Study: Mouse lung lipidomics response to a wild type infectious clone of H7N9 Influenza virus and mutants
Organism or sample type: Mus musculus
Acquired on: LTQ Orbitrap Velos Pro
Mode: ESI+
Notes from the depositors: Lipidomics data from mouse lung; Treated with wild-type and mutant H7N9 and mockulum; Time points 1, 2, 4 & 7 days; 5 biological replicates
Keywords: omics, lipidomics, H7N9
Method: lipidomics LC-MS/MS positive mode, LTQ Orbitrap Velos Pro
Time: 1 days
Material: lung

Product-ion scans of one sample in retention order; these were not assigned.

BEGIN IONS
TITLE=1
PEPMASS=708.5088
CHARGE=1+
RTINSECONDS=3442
495.266 100
551.328 52
439.203 19
607.391 12
END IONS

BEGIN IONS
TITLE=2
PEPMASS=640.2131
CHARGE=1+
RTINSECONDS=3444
283.324 100
622.655 83
583.491 64
325.144 50
357.151 49
311.040 46
578.935 46
623.488 43
594.375 41
431.100 40
576.535 40
540.367 30
289.289 28
621.487 27
517.387 22
595.204 20
597.285 19
510.359 17
307.304 16
220.151 15
356.027 15
631.055 14
433.381 13
520.395 12
524.240 11
341.353 11
236.959 10
371.246 10
481.383 9
222.060 9
564.368 8
280.995 8
144.094 8
207.070 8
455.408 7
469.420 7
END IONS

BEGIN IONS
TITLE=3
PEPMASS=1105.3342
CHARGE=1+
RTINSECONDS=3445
357.169 100
1042.349 94
358.156 75
355.120 68
356.148 66
431.169 58
506.114 48
373.193 44
371.198 43
432.154 41
504.104 33
507.148 31
372.197 30
430.208 28
447.150 27
505.210 27
1025.441 26
429.209 26
281.189 19
283.023 19
508.293 19
342.065 19
450.155 17
374.299 16
580.634 16
1032.007 16
282.139 15
1073.816 15
446.219 14
359.197 13
714.833 13
578.254 11
264.969 11
267.165 11
375.162 11
820.290 10
END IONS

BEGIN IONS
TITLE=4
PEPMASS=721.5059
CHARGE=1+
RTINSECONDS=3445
184.073 100
185.077 33
186.078 17
END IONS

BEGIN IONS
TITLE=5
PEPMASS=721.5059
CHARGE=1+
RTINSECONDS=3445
184.043 100
185.017 28
186.049 23
580.668 8
552.552 7
481.345 6
703.600 5
685.431 4
187.114 4
674.515 4
497.437 3
704.348 3
461.357 3
676.739 3
END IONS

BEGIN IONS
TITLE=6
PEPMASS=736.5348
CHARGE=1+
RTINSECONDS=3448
184.073 100
185.077 24
186.078 11
125.000 6
END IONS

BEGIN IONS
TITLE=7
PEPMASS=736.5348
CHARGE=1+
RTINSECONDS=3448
184.004 100
185.012 30
185.997 16
294.339 4
295.300 4
END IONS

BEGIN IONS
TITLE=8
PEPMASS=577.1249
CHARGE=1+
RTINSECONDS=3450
355.042 100
221.050 80
558.644 54
281.036 51
264.308 47
415.097 40
559.552 39
489.053 34
265.262 23
517.562 12
546.664 8
560.515 8
282.303 7
239.131 7
503.255 7
247.202 5
283.292 5
341.096 4
518.171 4
298.978 4
165.134 4
545.542 3
207.080 3
237.216 3
340.342 3
401.300 3
END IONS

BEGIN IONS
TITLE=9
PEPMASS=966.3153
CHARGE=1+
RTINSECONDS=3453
429.109 100
355.100 45
889.423 25
903.217 16
445.193 15
341.045 13
503.230 10
519.179 9
371.091 9
577.140 7
887.889 7
281.148 6
651.188 6
221.163 6
430.400 6
267.088 4
873.291 4
444.073 3
533.235 3
237.182 3
END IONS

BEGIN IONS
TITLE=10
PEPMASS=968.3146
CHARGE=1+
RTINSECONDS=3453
431.120 100
891.133 81
429.188 62
355.089 57
430.151 43
357.184 38
356.180 37
905.210 36
446.193 24
280.992 19
343.005 18
371.152 16
283.052 14
744.977 13
340.870 13
447.301 12
505.168 12
503.151 12
281.961 11
265.150 10
372.985 9
950.827 9
445.121 8
372.298 7
267.008 6
416.039 6
674.936 6
583.524 6
269.021 6
519.232 6
889.252 5
341.997 5
693.673 5
415.085 5
250.903 5
578.221 5
END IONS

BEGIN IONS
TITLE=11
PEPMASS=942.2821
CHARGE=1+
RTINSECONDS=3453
893.268 100
431.194 86
924.645 59
907.217 45
430.300 35
441.311 21
432.167 21
521.560 20
754.051 20
433.089 20
781.516 19
881.104 15
429.267 15
905.629 14
355.171 13
655.070 11
373.034 11
447.213 10
327.035 10
342.045 10
341.025 9
923.962 9
356.193 9
251.010 8
808.829 7
314.988 7
357.055 7
578.460 5
304.026 4
END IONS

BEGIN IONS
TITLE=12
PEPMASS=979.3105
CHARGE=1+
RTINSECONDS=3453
808.876 100
918.419 76
772.198 58
735.652 57
640.881 55
773.954 53
851.979 51
961.251 51
951.457 46
961.992 45
849.685 45
592.467 45
343.165 45
766.758 45
550.097 43
331.061 42
712.048 41
791.863 39
770.461 38
970.400 37
922.148 34
611.688 34
952.094 31
771.251 31
832.657 30
761.468 29
342.102 29
477.400 28
492.111 24
459.482 23
880.758 22
281.011 21
397.064 20
839.873 19
920.558 18
788.242 18
END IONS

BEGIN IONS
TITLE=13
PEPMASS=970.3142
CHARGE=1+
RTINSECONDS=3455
893.308 100
907.312 67
429.225 65
432.187 47
446.168 46
355.157 42
357.066 38
431.100 36
358.097 32
430.176 31
356.103 27
808.789 20
359.129 18
447.241 18
433.130 18
952.587 16
341.992 16
343.203 16
282.959 14
284.089 12
270.061 11
248.930 11
449.170 10
890.695 10
671.240 10
251.106 9
759.561 9
372.154 8
281.003 8
653.162 7
373.331 7
859.708 7
371.048 6
341.132 6
938.890 6
652.149 6
END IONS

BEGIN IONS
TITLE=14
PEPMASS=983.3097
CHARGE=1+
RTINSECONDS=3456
432.226 100
718.877 60
355.113 40
607.675 40
430.229 33
966.149 33
429.171 31
505.292 30
551.036 28
282.079 26
722.850 25
906.361 24
357.411 23
541.400 22
964.965 17
948.097 13
622.586 9
END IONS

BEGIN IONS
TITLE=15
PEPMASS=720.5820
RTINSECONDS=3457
184.038 100
185.023 29
579.583 13
186.035 10
480.401 4
479.458 4
END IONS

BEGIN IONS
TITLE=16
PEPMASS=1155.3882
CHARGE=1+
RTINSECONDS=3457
1139.023 100
1138.120 74
796.588 53
1122.545 53
1066.968 44
872.052 44
825.837 43
832.641 41
1111.891 39
956.134 36
1121.711 35
804.730 28
370.255 27
969.051 27
780.780 26
818.546 25
971.424 25
994.998 24
858.880 24
793.501 23
1081.082 23
431.099 22
1039.809 21
919.912 21
752.515 21
1020.584 20
602.457 20
649.348 20
772.568 20
795.708 19
1015.823 19
610.519 18
797.729 18
731.005 17
637.402 16
361.116 16
END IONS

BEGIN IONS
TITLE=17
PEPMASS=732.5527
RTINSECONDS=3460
183.975 100
591.556 21
634.562 11
714.621 4
633.580 3
END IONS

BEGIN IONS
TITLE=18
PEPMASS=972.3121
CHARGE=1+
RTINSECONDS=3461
895.232 100
433.044 72
909.231 69
431.055 68
449.142 39
953.863 33
430.098 32
358.945 32
432.151 30
434.070 28
358.011 27
344.060 25
832.741 25
357.077 23
954.855 22
343.011 21
342.077 20
809.809 20
448.050 20
810.734 19
375.103 18
371.147 17
373.162 15
269.074 14
506.086 14
908.280 14
435.161 13
796.680 13
362.074 12
355.119 12
345.066 12
597.100 11
912.016 11
356.197 11
429.107 11
372.115 10
END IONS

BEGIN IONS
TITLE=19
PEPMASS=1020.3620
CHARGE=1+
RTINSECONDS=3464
1003.856 100
1002.857 76
961.190 71
939.914 55
745.648 47
764.543 45
907.704 42
858.714 35
750.996 34
960.036 34
605.635 34
931.558 31
870.293 31
802.749 31
825.780 30
990.189 29
867.944 27
771.902 26
627.680 26
685.429 25
922.108 25
897.864 24
599.726 24
889.909 23
815.712 23
964.612 22
660.674 22
823.959 21
502.156 20
977.863 19
853.103 19
759.392 18
1004.707 18
976.027 18
906.850 17
866.650 17
END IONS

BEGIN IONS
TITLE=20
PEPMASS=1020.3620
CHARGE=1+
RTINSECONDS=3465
1001.984 100
1002.808 43
960.877 41
884.891 34
803.959 22
893.599 22
845.845 22
957.800 20
470.511 20
649.606 20
888.518 20
724.093 18
412.227 18
719.882 17
782.793 17
858.692 16
563.102 16
414.264 16
769.465 16
988.831 16
338.266 15
847.703 15
899.636 15
852.679 15
974.752 15
687.441 15
817.880 15
958.669 14
984.100 14
638.777 14
963.770 13
771.745 13
866.019 13
701.613 13
743.702 13
810.018 13
END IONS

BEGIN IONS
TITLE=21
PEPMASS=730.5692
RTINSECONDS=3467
589.560 100
391.262 28
392.266 24
390.269 18
712.547 18
365.241 14
393.276 13
366.260 12
364.237 10
394.286 8
340.253 7
339.261 6
341.233 4
367.270 3
END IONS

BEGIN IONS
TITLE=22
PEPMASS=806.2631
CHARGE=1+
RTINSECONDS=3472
237.079 100
239.076 28
238.080 26
184.073 22
311.098 6
163.061 4
313.095 3
END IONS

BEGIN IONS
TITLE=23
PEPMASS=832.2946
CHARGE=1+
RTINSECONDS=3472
649.515 100
184.073 53
146.982 48
627.534 13
773.508 12
355.069 11
237.079 11
341.305 9
648.570 4
221.084 3
285.009 3
END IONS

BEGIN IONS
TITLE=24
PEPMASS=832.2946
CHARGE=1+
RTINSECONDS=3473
773.582 100
772.836 16
649.607 14
755.380 7
355.045 6
END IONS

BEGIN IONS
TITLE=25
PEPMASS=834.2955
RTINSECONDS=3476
775.615 100
774.609 28
651.605 17
184.016 11
371.071 8
445.219 7
355.162 7
649.567 5
757.266 5
429.143 4
650.592 4
791.578 4
END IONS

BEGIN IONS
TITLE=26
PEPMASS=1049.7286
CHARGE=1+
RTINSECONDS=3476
1004.575 100
550.332 70
768.540 49
986.800 28
767.921 14
767.035 10
985.526 7
494.249 7
948.707 5
1005.345 4
986.156 4
989.934 3
892.549 3
END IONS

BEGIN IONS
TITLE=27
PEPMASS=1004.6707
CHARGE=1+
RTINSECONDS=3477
948.737 100
786.552 49
219.130 31
550.413 25
568.456 25
384.178 21
834.656 20
986.680 16
892.560 16
836.548 15
494.373 14
696.376 14
325.234 12
730.534 11
365.287 11
674.473 11
820.586 10
808.550 10
752.365 8
602.420 8
780.563 8
640.482 8
920.673 6
946.805 6
522.413 6
778.633 6
864.726 5
618.442 4
456.338 4
646.336 4
439.485 4
941.767 4
484.352 3
902.822 3
864.124 3
930.774 3
END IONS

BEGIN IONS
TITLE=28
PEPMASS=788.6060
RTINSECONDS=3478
183.998 100
185.007 26
745.537 11
186.022 8
END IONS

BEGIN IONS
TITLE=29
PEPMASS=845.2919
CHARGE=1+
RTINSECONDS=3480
705.644 100
787.652 41
786.585 12
184.032 11
828.683 7
663.640 7
802.631 6
704.822 6
827.814 5
661.774 5
803.678 4
562.686 3
706.661 3
END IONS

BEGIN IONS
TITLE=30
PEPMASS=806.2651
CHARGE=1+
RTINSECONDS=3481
184.073 100
237.079 91
146.982 69
239.076 66
625.515 55
238.080 44
603.534 28
240.077 12
749.509 10
624.567 8
313.096 6
185.077 5
241.072 5
163.060 5
311.099 4
465.237 3
312.099 3
END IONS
